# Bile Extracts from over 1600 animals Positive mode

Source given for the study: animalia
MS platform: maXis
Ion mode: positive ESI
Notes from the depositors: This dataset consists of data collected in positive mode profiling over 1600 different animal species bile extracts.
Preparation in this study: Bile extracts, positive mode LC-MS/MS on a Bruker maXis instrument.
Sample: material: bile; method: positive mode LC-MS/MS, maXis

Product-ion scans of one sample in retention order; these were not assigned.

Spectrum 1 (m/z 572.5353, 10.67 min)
strong (>30%): 572.536
medium (5-30%): 569.582 570.587
weak (<5%): 202.161 264.267 285.275 293.287 320.324 332.251 335.357 553.535 556.503 569.470 570.531

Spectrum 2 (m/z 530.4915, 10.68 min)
strong (>30%): 512.515 513.518 530.489
medium (5-30%): 514.518
weak (<5%): 528.544

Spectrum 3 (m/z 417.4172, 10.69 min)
strong (>30%): 417.416
medium (5-30%): 137.111
weak (<5%): 99.051 108.085 123.089 138.122 152.077 163.127 164.116 165.140 402.389 403.425 415.235 415.386

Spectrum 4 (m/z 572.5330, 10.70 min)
strong (>30%): 572.537
medium (5-30%): 569.576 570.590
weak (<5%): 107.093 240.270 264.276 293.284 307.310 437.163 530.404 558.524 569.434 570.314 570.519

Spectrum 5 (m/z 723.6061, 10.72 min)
strong (>30%): 723.605
medium (5-30%): 409.330 429.317 542.483 543.486 653.579 666.485 685.432 709.594 720.582 721.597 721.638
weak (<5%): 469.349 721.522

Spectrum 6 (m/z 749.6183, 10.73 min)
strong (>30%): 749.622
medium (5-30%): 184.077 616.561 617.564 657.558 657.587 678.612 679.581 680.595 709.368 710.377 711.373 746.579 747.587

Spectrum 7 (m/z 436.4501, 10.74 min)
strong (>30%): 436.447
medium (5-30%): 350.374 362.377 418.443 419.439
weak (<5%): 109.107 120.088 139.111 350.315 351.368 366.373 408.441 418.389 433.414

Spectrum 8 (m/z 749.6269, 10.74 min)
strong (>30%): 749.627
medium (5-30%): 184.074 616.548 617.560 678.574 678.609 679.603 680.595 681.576 709.377 710.382 711.392 747.577 747.673

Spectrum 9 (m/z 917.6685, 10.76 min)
strong (>30%): 852.523 915.651 917.666
medium (5-30%): 164.923 243.063 425.226 850.673 852.695 853.527 885.608 885.655
weak (<5%): 853.705 883.626 886.637

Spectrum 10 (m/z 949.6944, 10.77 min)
strong (>30%): 947.679 949.700
medium (5-30%): 226.952 809.684 810.667 917.646 918.675 946.638 947.559
weak (<5%): 245.164 807.545 877.668 881.524 946.740

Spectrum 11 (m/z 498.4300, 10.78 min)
strong (>30%): 232.136 498.431
medium (5-30%): 226.953 233.083 233.134
weak (<5%): 158.970 232.059 311.282 453.256 466.417 484.470 496.374 496.411 496.475

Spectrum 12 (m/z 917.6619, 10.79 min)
strong (>30%): 164.923 852.529 915.646 917.661
medium (5-30%): 425.231 493.301 850.558 850.681 851.683 852.690 853.519 883.624 885.638 886.643

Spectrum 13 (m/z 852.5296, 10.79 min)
strong (>30%): 852.526
medium (5-30%): 732.570 849.607 849.743 850.617 850.685
weak (<5%): 286.984 733.579 782.555 831.754 832.764 848.662 848.739 849.672

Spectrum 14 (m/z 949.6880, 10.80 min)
strong (>30%): 949.689
medium (5-30%): 917.633 917.677 947.672
weak (<5%): 226.954 243.053 264.279 616.559 809.681 877.664 877.716 878.693 916.587 918.658

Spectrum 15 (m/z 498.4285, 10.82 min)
strong (>30%): 232.134 498.428
medium (5-30%): 233.135
weak (<5%): 158.962 203.101 220.129 226.948 234.143 453.253 484.488 495.468 496.460

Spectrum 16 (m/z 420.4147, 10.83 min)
strong (>30%): 420.417
medium (5-30%): 418.420
weak (<5%): 111.103 123.088 146.961 146.983 152.072 321.112 321.142 378.411 404.398 417.350 417.415 418.313

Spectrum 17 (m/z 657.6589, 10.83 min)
strong (>30%): 657.661
medium (5-30%): 268.299 333.324 627.646 628.655 641.674 642.654 655.582 655.642
weak (<5%): 377.367 625.641 628.627 654.575 655.497

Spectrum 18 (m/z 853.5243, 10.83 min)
strong (>30%): 850.670 851.676 853.531
medium (5-30%): 286.978 732.592 849.604 849.663 851.520
weak (<5%): 165.016 772.551 773.577 817.585 832.736 849.750

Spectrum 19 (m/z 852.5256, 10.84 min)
strong (>30%): 850.677 852.526
medium (5-30%): 732.577 849.629 849.689 849.740
weak (<5%): 146.981 732.516 733.581 782.562 817.576 832.743 848.690 850.479

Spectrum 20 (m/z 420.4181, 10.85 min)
strong (>30%): 420.417
medium (5-30%): 418.420
weak (<5%): 123.094 152.133 203.015 203.045 221.057 321.148 322.141 378.398 379.436 402.403 417.412 418.341

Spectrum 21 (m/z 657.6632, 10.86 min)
strong (>30%): 657.660
medium (5-30%): 268.301 333.332 377.386 627.651 628.664 641.671 642.690 654.545 655.546 655.612 655.671
weak (<5%): 333.304 639.629

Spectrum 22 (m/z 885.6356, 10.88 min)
strong (>30%): 885.636
medium (5-30%): 226.954 243.063 820.659 883.623 883.683
weak (<5%): 241.043 242.056 256.061 283.018 821.659 882.637 883.554 883.766

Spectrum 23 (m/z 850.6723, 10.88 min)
strong (>30%): 850.671
medium (5-30%): 817.573 818.574 848.693
weak (<5%): 732.546 732.585 733.591 817.387 818.462 819.553 830.732 831.756 848.583 848.632

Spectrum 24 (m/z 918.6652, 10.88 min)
strong (>30%): 164.924 850.677 851.676 852.527 915.642 916.657 918.665
medium (5-30%): 425.224 852.685 853.529 853.695 854.522 874.507 885.646

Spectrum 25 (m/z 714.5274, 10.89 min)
strong (>30%): 711.610 712.614
medium (5-30%): 645.549 712.447 714.517
weak (<5%): 644.600 710.579

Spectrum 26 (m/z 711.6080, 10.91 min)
strong (>30%): 711.606
medium (5-30%): 397.326 619.560 709.594
weak (<5%): 369.298 370.298 429.317 457.348 620.574 644.596 679.588 708.580 708.624 709.461

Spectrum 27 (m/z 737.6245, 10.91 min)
strong (>30%): 737.625
medium (5-30%): 395.313 397.323 735.695
weak (<5%): 396.310 455.337 457.299 457.329 645.561 646.563 705.606 734.606 735.494 735.594

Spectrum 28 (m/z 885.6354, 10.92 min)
strong (>30%): 885.638
medium (5-30%): 242.057 243.067 820.661 882.758 883.636
weak (<5%): 158.970 226.950 241.047 257.083 283.019 822.638 882.628 883.578

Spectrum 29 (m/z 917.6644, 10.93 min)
strong (>30%): 917.664
medium (5-30%): 164.925 850.675 851.681 852.524 852.687 915.648
weak (<5%): 243.066 425.230 843.630 853.534 885.640 886.658 915.556

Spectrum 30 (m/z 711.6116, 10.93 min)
strong (>30%): 711.609
medium (5-30%): 369.298 397.327 709.581
weak (<5%): 398.332 429.316 619.565 620.564 644.600 645.581 679.527 679.584 708.583 708.670

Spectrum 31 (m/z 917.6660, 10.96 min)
strong (>30%): 917.665
medium (5-30%): 850.676 851.677 852.524 915.649
weak (<5%): 164.924 243.065 843.622 844.640 850.522 852.681 853.534 885.639 886.645

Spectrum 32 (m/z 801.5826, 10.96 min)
strong (>30%): 801.580
medium (5-30%): 242.052 662.606
weak (<5%): 205.054 241.055 242.006 243.044 243.067 256.073 257.077 663.611 737.621 799.576 799.621

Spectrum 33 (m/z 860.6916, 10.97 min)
strong (>30%): 860.700
weak (<5%): 149.134 158.970 197.085 226.952 514.536 790.551 831.545 833.617 834.598 857.619 857.673 858.619 858.687

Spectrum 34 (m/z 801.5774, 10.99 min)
strong (>30%): 801.579
weak (<5%): 204.039 205.045 241.044 242.054 243.061 256.072 257.076 258.081 662.597 663.607 664.603 737.628 799.619

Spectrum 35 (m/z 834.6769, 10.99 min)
strong (>30%): 834.680
weak (<5%): 146.989 184.069 264.261 634.408 634.466 658.636 750.554 830.679 830.750 831.690 831.748 832.662 832.732

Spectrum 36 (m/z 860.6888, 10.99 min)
strong (>30%): 860.695
weak (<5%): 146.985 158.967 183.070 197.076 229.050 273.068 667.467 789.618 833.626 857.659 857.751 858.560 858.665

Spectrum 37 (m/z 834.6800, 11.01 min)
strong (>30%): 834.680
weak (<5%): 184.077 203.057 634.446 652.522 750.586 832.606 832.690

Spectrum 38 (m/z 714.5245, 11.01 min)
strong (>30%): 711.609 712.605 714.519
medium (5-30%): 644.571 645.533 710.583 712.437 712.479 712.681
weak (<5%): 323.301 369.300 645.608 681.714 710.494

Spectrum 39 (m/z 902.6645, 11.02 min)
strong (>30%): 834.678 835.683
medium (5-30%): 836.686
weak (<5%): 834.482 837.684 856.671

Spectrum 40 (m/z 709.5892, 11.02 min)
strong (>30%): 709.586
medium (5-30%): 369.294 679.578 706.585 707.491 707.578 707.677
weak (<5%): 397.323 449.339 619.560 620.564 644.583 645.594 705.574

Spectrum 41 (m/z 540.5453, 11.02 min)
strong (>30%): 540.548
medium (5-30%): 256.269
weak (<5%): 97.111 284.273 311.293 512.485 538.385 538.427 538.492 538.528

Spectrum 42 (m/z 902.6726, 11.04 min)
strong (>30%): 834.681 835.687
medium (5-30%): 836.689
weak (<5%): 856.664

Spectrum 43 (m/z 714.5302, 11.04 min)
strong (>30%): 711.614 712.607 714.532
medium (5-30%): 644.595 710.593 712.519
weak (<5%): 173.159 619.545 644.556 645.523 694.652 696.658

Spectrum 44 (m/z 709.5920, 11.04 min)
strong (>30%): 709.589
medium (5-30%): 369.305 397.320 449.335 619.565 644.605 706.543 706.596 707.500 707.569 707.621 707.693
weak (<5%): 450.344 645.594

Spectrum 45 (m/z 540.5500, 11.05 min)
strong (>30%): 540.550
weak (<5%): 102.092 121.110 150.128 256.267 283.248 284.302 311.255 311.287 312.291 337.366 452.356 538.438 538.514

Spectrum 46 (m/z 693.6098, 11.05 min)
strong (>30%): 693.601
medium (5-30%): 134.094 146.099 147.107 196.120 284.234 285.243 352.302 690.623 690.682 691.550 691.608 691.644 691.696

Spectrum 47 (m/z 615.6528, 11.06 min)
strong (>30%): 615.652
weak (<5%): 585.599 613.636

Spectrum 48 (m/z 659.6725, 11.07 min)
strong (>30%): 641.672 657.665 659.668
medium (5-30%): 326.339 333.325 377.392 378.401 627.612 627.658 628.650 642.673 656.545 656.600 657.461

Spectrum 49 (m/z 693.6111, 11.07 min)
strong (>30%): 693.604
medium (5-30%): 147.107 148.113 184.068 216.173 264.271 284.239 296.233 339.279 690.637 690.688 691.556 691.602 691.657

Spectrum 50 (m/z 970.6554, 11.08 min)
strong (>30%): 834.680 835.687
medium (5-30%): 834.522 834.582 835.542 836.636 836.687 966.693 967.678
weak (<5%): 837.670 966.649 968.741 970.667

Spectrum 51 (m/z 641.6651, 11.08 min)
strong (>30%): 641.667
medium (5-30%): 333.322 611.610 613.641 639.531 639.601 639.669
weak (<5%): 252.275 282.281 300.289 312.295 333.293 577.486 583.609

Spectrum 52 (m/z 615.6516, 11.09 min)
strong (>30%): 615.651
weak (<5%): 585.599 613.639

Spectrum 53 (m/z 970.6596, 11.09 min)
strong (>30%): 834.674 835.681
medium (5-30%): 836.695 966.671 966.721 967.686 968.672
weak (<5%): 264.263 834.412 836.535 836.612 966.559

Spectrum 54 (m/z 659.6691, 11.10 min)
strong (>30%): 641.668 657.609 657.670 659.673
medium (5-30%): 283.307 333.327 377.384 627.650 628.653 641.607 642.668 643.677 656.588 656.653

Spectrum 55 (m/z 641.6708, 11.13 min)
strong (>30%): 641.668
medium (5-30%): 174.134 264.275 333.329 611.553 611.623 612.619 613.622 639.520 639.569
weak (<5%): 264.257 340.358 374.291 638.535

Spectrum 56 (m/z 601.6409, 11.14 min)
strong (>30%): 601.639
medium (5-30%): 599.583
weak (<5%): 282.273 300.274 303.271 335.341 365.355 559.609 569.516 571.605 582.581 586.549 598.509 598.579

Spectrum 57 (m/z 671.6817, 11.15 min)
strong (>30%): 671.680
medium (5-30%): 639.646 668.601 669.625 669.683
weak (<5%): 264.276 268.306 335.311 387.375 388.382 389.350 613.607 640.646 669.570

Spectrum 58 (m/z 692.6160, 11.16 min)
strong (>30%): 689.640 689.689 692.612
medium (5-30%): 147.102 196.115 264.264 284.243 352.287 646.545 689.588 690.447 690.561 690.617 690.689

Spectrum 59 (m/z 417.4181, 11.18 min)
strong (>30%): 417.419
medium (5-30%): 109.082
weak (<5%): 110.089 122.091 123.095 135.091 137.112 151.125 321.143 358.400 388.377 400.415 402.395 403.386

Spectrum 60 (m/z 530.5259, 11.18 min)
strong (>30%): 512.519 513.521
medium (5-30%): 511.483 514.526 527.505 528.521
weak (<5%): 512.383 528.410

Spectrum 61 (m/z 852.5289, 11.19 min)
strong (>30%): 850.677 852.525
medium (5-30%): 732.562 849.600 849.674
weak (<5%): 105.067 146.992 733.601 818.589 832.756 848.599 848.660 849.749 850.444

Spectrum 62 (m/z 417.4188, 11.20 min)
strong (>30%): 417.418
medium (5-30%): 109.081 402.391
weak (<5%): 95.094 108.062 110.084 135.094 137.112 177.153 361.320 398.302 403.382

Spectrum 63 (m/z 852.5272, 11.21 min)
strong (>30%): 850.668 852.524
medium (5-30%): 732.559 782.547 849.631 849.739
weak (<5%): 588.533 733.567 772.557 831.739 832.729 848.648 848.736 849.689

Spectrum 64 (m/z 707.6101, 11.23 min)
strong (>30%): 707.615
medium (5-30%): 184.073 704.629 705.576 705.709
weak (<5%): 224.196 339.287 365.290 366.304 367.319 369.301 449.341 704.544 705.765

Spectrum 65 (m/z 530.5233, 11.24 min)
strong (>30%): 512.514 513.514 528.546
medium (5-30%): 514.489 514.528 527.516 528.455
weak (<5%): 95.086 111.086 158.958 169.091 510.461 510.498 512.375

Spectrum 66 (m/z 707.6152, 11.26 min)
strong (>30%): 707.612
weak (<5%): 115.040 184.079 365.298 366.275 366.309 449.341 615.553 703.703 704.592 704.630 704.694 705.594 705.635

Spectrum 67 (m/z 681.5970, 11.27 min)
strong (>30%): 681.599
medium (5-30%): 339.288
weak (<5%): 270.976 339.175 367.319 368.319 589.546 618.555 678.558 678.628 678.689 679.449 679.539 679.592

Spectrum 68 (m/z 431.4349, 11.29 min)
strong (>30%): 431.436
medium (5-30%): 123.097
weak (<5%): 96.074 109.080 122.086 124.083 124.099 135.098 149.107 151.128 158.970 226.953 416.421 429.233

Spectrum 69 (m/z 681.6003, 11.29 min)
strong (>30%): 681.599
medium (5-30%): 115.044 339.289
weak (<5%): 339.259 340.293 367.321 410.363 429.432 440.342 678.539 678.588 678.670 679.562 679.625

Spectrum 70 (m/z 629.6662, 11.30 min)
strong (>30%): 629.669
medium (5-30%): 599.613 613.636 627.570 627.656
weak (<5%): 264.267 333.294 333.324 377.393 388.370 600.628 614.637 626.587 628.087

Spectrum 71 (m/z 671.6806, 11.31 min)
strong (>30%): 671.681
weak (<5%): 402.333 420.377 613.606 639.622 641.682 654.485 655.601 668.546 668.647 668.707 669.542 669.615 669.699

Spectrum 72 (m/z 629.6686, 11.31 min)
strong (>30%): 629.673
medium (5-30%): 599.604 627.594 627.659
weak (<5%): 264.277 305.280 306.276 349.350 355.090 612.631 613.517 613.629 614.621 626.599

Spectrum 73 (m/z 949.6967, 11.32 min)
strong (>30%): 947.673 949.685
medium (5-30%): 226.951 243.061 874.619 883.678 915.662 916.658 917.683 919.677 945.634 945.797 946.629 947.576

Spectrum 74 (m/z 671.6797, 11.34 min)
strong (>30%): 671.678
medium (5-30%): 669.595
weak (<5%): 324.328 537.073 639.651 640.514 640.601 641.630 641.692 642.644 668.576 668.660 669.456 669.504

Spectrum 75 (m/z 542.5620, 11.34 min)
strong (>30%): 542.558
medium (5-30%): 526.532 540.486 540.555
weak (<5%): 102.099 135.001 256.265 283.264 284.291 510.473 526.483 527.464 527.525 540.423

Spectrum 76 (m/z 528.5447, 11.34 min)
strong (>30%): 512.517 528.546
medium (5-30%): 513.507 526.494
weak (<5%): 107.082 207.194 209.211 499.352 508.476 510.501 514.525 525.541 526.438

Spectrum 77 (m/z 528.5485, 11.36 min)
strong (>30%): 528.547
medium (5-30%): 512.516 513.518
weak (<5%): 139.154 143.090 200.956 260.241 508.490 512.342 525.476 525.523 526.431 526.487 526.552

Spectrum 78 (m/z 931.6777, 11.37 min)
strong (>30%): 862.707 931.679
medium (5-30%): 236.054 286.989 857.640 859.704 860.686 861.664 863.720 864.680 901.682 928.718 929.661 929.728

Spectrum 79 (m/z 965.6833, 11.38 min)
strong (>30%): 281.062 834.658 963.683 965.691
medium (5-30%): 226.955 249.036 250.051 282.070 833.599 933.640 933.677 934.625 962.715 963.621

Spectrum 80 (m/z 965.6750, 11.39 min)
strong (>30%): 281.062 834.675 963.682 965.684
medium (5-30%): 102.098 226.953 249.041 250.045 253.079 282.075 847.624 933.653 962.649 963.754

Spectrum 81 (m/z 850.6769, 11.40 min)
strong (>30%): 850.673
medium (5-30%): 146.986 158.971 226.950 304.991 732.559 772.546 781.583 782.589 829.742 831.706 831.759 848.638 848.730

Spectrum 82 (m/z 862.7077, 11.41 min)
strong (>30%): 196.098 862.717
medium (5-30%): 181.075 184.099 194.086 195.095 197.103 250.147 666.483 796.587 860.623 860.698
weak (<5%): 542.498 860.467

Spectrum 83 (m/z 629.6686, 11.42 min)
strong (>30%): 629.668
medium (5-30%): 627.654
weak (<5%): 264.265 265.265 333.327 599.622 600.602 613.632 614.657 626.558 626.599 627.502 627.551 627.603

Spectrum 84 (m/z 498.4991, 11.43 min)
strong (>30%): 498.500
weak (<5%): 147.114 158.968 162.056 226.951 240.268 253.194 258.230 302.242 453.249

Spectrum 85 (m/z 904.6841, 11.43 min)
strong (>30%): 834.678 835.688 836.691 837.697
medium (5-30%): 226.953 834.504 836.525 836.583 838.647 838.705 840.495 901.629 901.684 902.667

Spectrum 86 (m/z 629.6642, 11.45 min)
strong (>30%): 629.665
medium (5-30%): 264.266
weak (<5%): 265.274 282.277 599.576 599.625 600.630 612.579 613.649 614.641 626.579 627.523 627.607 627.644

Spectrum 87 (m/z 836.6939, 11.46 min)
strong (>30%): 834.681 836.693
medium (5-30%): 814.748 815.749 832.751 833.606 833.722 833.763
weak (<5%): 282.280 801.593 814.707 815.700 816.760 832.682

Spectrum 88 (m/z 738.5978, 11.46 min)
strong (>30%): 670.608 671.612
medium (5-30%): 367.243 672.616 735.594 736.601
weak (<5%): 671.499 674.601

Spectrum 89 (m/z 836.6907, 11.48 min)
strong (>30%): 834.683 836.696
medium (5-30%): 814.758 815.743 833.616 833.761 834.757
weak (<5%): 282.279 801.575 802.578 814.690 816.753 817.764 832.739

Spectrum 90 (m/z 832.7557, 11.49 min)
strong (>30%): 282.281 814.739 815.752 832.754
medium (5-30%): 135.122 264.263 283.278 750.578 801.586 802.592 803.577 815.659 816.753 830.748

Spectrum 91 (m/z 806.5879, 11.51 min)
strong (>30%): 670.612 671.617
medium (5-30%): 146.987 670.505 672.609
weak (<5%): 625.494 671.453 671.490 672.538 674.589 735.574 750.525 804.675
